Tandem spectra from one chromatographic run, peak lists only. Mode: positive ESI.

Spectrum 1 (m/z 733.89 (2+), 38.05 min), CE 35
strong (>30%): 659.46 668.45
medium (5-30%): 575.43 579.35 609.94 618.93 654.53 711.28 715.95 1034.66

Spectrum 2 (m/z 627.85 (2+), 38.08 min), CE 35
strong (>30%): 375.36 463.89 619.05 730.54 767.48 862.43 880.44 944.74 1008.45 1107.73

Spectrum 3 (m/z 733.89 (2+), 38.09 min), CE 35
strong (>30%): 659.42 668.39
medium (5-30%): 575.45 579.39 618.95 654.47 711.30 712.04 921.55 1034.57

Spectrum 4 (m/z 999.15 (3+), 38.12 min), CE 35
strong (>30%): 932.79
medium (5-30%): 1398.56
weak (<5%): 926.67 933.54 980.58 1349.96

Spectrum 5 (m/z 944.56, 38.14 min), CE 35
strong (>30%): 797.61
medium (5-30%): 439.25 457.35 552.32 570.31 698.53 779.54 923.48 926.57
weak (<5%): 375.33

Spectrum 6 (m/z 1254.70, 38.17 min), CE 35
strong (>30%): 1107.70
medium (5-30%): 636.37 699.29 749.54 767.56 862.70 880.46 1008.56 1089.83 1236.91

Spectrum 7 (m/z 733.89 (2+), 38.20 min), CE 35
strong (>30%): 659.41 668.46
medium (5-30%): 575.42 579.42 610.00 618.99 650.68 654.55 711.26 1034.60

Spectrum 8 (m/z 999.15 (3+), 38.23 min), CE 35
strong (>30%): 932.73
medium (5-30%): 1398.51
weak (<5%): 927.00 933.62 980.59 1257.44

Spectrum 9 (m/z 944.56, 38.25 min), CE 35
strong (>30%): 797.58
medium (5-30%): 375.34 457.19 552.36 570.36 698.52 779.69 882.46 923.44 926.65

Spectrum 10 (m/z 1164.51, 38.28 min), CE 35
strong (>30%): 700.48 1147.81
medium (5-30%): 683.44 1120.64 1129.70 1146.00 1146.94
weak (<5%): 656.48 682.25 815.57

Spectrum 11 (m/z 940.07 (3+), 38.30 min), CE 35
strong (>30%): 882.64 883.27 990.86 1026.41 1286.48
medium (5-30%): 838.52 1075.64 1076.36 1155.94 1199.48

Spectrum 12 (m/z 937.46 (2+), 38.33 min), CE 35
strong (>30%): 836.78
weak (<5%): 827.85 836.18 837.66 906.84 919.83 1150.64 1265.65

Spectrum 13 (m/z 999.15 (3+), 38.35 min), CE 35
strong (>30%): 932.73
medium (5-30%): 1398.51
weak (<5%): 926.91 932.10 933.62 954.53 980.63 981.70

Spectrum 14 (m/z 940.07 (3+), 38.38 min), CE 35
strong (>30%): 838.61 882.73 1026.30
medium (5-30%): 837.56 990.81 1075.84 1199.50 1243.00 1286.19 1286.86

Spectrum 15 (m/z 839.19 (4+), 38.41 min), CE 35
strong (>30%): 758.49 770.66 808.40 826.12 860.45
medium (5-30%): 764.97 802.55 821.23 822.11 1298.80

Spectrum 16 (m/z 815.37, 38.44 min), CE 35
strong (>30%): 700.52
medium (5-30%): 683.46 797.64 798.53
weak (<5%): 536.39 553.38 656.42 682.43 771.56 796.69

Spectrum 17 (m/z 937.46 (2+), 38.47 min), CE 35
strong (>30%): 836.73
weak (<5%): 827.78 837.66 906.77 919.51 920.35 1150.68 1265.67

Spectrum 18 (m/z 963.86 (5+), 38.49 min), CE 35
strong (>30%): 903.44 1203.96 1204.58
medium (5-30%): 1147.67 1152.20 1309.30 1332.57
weak (<5%): 1076.63 1207.70 1270.78

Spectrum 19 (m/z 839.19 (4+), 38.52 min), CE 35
strong (>30%): 758.57 770.62 808.40 820.92 821.59 826.03 860.34 1299.15
medium (5-30%): 822.40 1016.65

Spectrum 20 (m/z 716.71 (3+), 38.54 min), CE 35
strong (>30%): 640.22 677.93 959.84 1016.40
medium (5-30%): 671.87 695.80 698.46 699.35 700.35 838.19

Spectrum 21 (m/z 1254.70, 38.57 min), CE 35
strong (>30%): 1107.66
medium (5-30%): 699.20 749.34 767.36 862.02 862.67 880.52 1008.58 1089.73 1236.61

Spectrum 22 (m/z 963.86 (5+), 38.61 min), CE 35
strong (>30%): 1204.13
medium (5-30%): 603.93 653.71 746.71 854.16 903.43 911.46 1147.54 1151.92 1203.52

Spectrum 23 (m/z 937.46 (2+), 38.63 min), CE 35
strong (>30%): 836.76
weak (<5%): 827.75 906.84 919.50 920.19 1150.60 1265.73 1378.61

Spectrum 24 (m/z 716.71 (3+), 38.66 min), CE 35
strong (>30%): 959.83 1016.38
medium (5-30%): 640.24 672.23 677.93 695.72 698.30 699.33 838.13 895.34

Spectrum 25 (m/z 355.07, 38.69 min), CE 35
strong (>30%): 266.97
medium (5-30%): 285.06 337.11
weak (<5%): 129.06 269.04 284.44 327.13 336.46 338.24 339.09

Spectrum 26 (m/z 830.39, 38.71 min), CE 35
strong (>30%): 442.02 812.32
medium (5-30%): 389.23 424.03 555.21 766.15 793.67 811.41 814.33 815.65

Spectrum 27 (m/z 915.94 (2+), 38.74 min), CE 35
strong (>30%): 595.34 753.45 854.63 897.67 959.50 977.55 1082.75 1211.78 1340.62 1404.60

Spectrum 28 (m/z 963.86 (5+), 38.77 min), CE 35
strong (>30%): 1204.23
medium (5-30%): 653.54 746.52 903.43 911.46 1147.71 1152.19 1308.89
weak (<5%): 937.98 1076.61

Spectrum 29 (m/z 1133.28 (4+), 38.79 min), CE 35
strong (>30%): 1113.49 1348.08 1440.58 1670.20
medium (5-30%): 1080.73 1114.19 1115.32 1237.40 1314.40 1669.40

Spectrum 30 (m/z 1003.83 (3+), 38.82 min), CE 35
strong (>30%): 937.41
medium (5-30%): 701.49 702.51 1405.53
weak (<5%): 700.45 931.54 938.20 985.27 986.55 1264.15

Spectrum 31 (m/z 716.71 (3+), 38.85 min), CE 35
strong (>30%): 640.20 677.93 959.84 1016.37
medium (5-30%): 671.94 695.89 698.51 699.39 700.49 838.25

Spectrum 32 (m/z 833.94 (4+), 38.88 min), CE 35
strong (>30%): 758.79 1011.34
medium (5-30%): 787.06 1049.05
weak (<5%): 818.31 903.36 978.92 1005.28 1012.42 1146.51

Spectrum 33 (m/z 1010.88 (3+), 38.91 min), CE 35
strong (>30%): 740.50 743.53 1081.00 1137.50 1145.03 1146.20 1147.01
medium (5-30%): 871.61 967.24 1098.75

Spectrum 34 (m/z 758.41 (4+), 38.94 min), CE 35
strong (>30%): 675.01 740.64 743.48 903.38 978.95 1009.63 1011.78 1012.53 1146.52
medium (5-30%): 739.97

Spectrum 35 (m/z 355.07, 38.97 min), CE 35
strong (>30%): 267.07
medium (5-30%): 284.88 337.10
weak (<5%): 129.20 268.96 327.35 336.20 338.48 339.16

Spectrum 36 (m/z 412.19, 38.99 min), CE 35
strong (>30%): 249.13 265.10 277.09 367.16 394.12
medium (5-30%): 136.02 221.14 311.14 368.27 393.21

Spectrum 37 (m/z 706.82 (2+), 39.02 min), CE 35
strong (>30%): 553.37 582.93 815.49 1001.60 1164.71
medium (5-30%): 221.16 249.14 390.32 598.39 689.24

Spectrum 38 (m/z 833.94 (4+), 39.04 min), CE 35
strong (>30%): 758.87 1011.50 1049.13
medium (5-30%): 787.14 1010.89
weak (<5%): 764.78 818.59 979.06 1005.53 1146.51

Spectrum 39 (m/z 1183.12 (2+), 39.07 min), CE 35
strong (>30%): 1040.17 1040.78 1339.81 1340.88
medium (5-30%): 612.46 740.48 1009.67 1070.69 1097.02 1467.98

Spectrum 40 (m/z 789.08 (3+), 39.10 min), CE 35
strong (>30%): 693.95 1040.46
medium (5-30%): 670.49 687.91 731.64 741.03 756.69 767.41 771.06 771.73

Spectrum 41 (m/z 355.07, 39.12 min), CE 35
strong (>30%): 267.04
medium (5-30%): 285.02
weak (<5%): 269.08 284.35 336.47 337.12 339.14

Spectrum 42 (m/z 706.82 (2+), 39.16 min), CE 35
strong (>30%): 553.41 582.88 815.62 1001.63 1164.66
medium (5-30%): 221.10 249.07 390.25 689.25 860.29

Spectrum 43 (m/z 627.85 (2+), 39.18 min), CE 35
strong (>30%): 375.31 618.98 730.48 862.46 880.45 944.68 1008.66 1107.84
medium (5-30%): 247.17 488.41

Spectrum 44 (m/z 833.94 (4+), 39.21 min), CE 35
strong (>30%): 1011.44
medium (5-30%): 758.88 787.10 1048.91 1049.56
weak (<5%): 801.65 816.51 818.42 1005.28 1146.46

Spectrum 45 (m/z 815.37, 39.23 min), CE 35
strong (>30%): 700.53
medium (5-30%): 797.36 798.52
weak (<5%): 536.44 553.29 656.41 683.55 754.70 771.34 796.40

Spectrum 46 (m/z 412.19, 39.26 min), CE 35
strong (>30%): 249.15 265.11 277.09 367.12
medium (5-30%): 136.18 221.23 248.54 311.12 393.39 394.14

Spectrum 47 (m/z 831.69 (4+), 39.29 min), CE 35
strong (>30%): 758.55 773.23 798.25 814.17 816.27 818.14 818.75 1001.63 1058.20
medium (5-30%): 1002.37

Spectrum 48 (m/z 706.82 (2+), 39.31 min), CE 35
strong (>30%): 553.35 582.84 815.49 1001.55 1164.62
medium (5-30%): 221.16 249.14 390.23 598.27 860.38

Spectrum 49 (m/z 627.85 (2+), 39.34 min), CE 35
strong (>30%): 375.32 618.99 730.51 862.49 880.45 944.73 1008.50 1107.75
medium (5-30%): 247.05 767.43

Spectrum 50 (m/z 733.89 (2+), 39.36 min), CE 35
strong (>30%): 659.51 668.52 711.62
medium (5-30%): 575.48 579.33 609.96 618.92 654.46 716.10 921.57

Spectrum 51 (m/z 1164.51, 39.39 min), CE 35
strong (>30%): 700.52 1147.70
medium (5-30%): 683.48 1102.71 1120.83 1129.44 1145.66 1146.64
weak (<5%): 815.50 1130.44

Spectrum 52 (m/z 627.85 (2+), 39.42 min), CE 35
strong (>30%): 247.22 375.37 618.88 730.52 862.46 880.46 944.75 1008.54 1107.72
medium (5-30%): 767.50

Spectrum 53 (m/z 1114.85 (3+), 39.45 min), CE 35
strong (>30%): 1018.38 1097.36 1144.73 1307.87 1438.45 1506.67
medium (5-30%): 658.56 1092.91 1386.61 1430.27

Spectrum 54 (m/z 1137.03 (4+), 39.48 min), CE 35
strong (>30%): 1084.26 1113.44 1114.18 1352.64 1353.30 1426.60 1444.93 1445.65 1669.45 1670.28

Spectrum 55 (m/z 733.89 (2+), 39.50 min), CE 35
strong (>30%): 659.48 668.49 711.74
medium (5-30%): 575.35 579.42 618.87 645.63 654.44 715.37 716.23

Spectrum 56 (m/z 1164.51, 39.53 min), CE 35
strong (>30%): 700.58 1147.71
medium (5-30%): 683.47 815.59 1120.70 1129.65 1146.72
weak (<5%): 699.81 798.50 1102.69

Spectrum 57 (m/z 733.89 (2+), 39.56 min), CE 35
strong (>30%): 659.57 668.47 711.82 716.20
medium (5-30%): 575.39 579.33 618.94 654.44 711.08 1034.68

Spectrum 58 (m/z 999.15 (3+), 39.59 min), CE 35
strong (>30%): 932.76
weak (<5%): 926.71 933.62 954.68 980.74 981.61 1257.25 1398.37 1398.98

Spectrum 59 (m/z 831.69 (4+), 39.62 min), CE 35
strong (>30%): 758.47 759.58 773.21 780.77 814.31 816.68 818.63 1001.64 1002.27 1058.31

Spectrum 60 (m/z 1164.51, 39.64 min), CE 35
strong (>30%): 700.42 1147.59
medium (5-30%): 656.35 683.57 815.55 1120.65 1129.63 1146.46
weak (<5%): 465.14 1130.67

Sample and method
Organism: Homo sapiens
Instrument: Thermo LTQ XL
Study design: In-gel proteomic characterization of pooled exercise-induced sweat to deepen coverage of the sweat protein content. Pooled sweat was separated on two SDS-PAGE gels with different loading (peptide-based vs protein-based), and gel slices were analysed.
Preparation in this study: Sweat pooled, frozen, lyophilized; SDS-PAGE in 2 gels (175 ug peptides or 2 ug protein), slices excised, in-gel digested, reversed-phase nanoLC-MS/MS (Easy-Spray PepMap) on LTQ XL.
Sample: material: sweat; method: gel loaded with 2ug_Protein; fraction: gel slice M; treatment: exercise on treadmill
Title: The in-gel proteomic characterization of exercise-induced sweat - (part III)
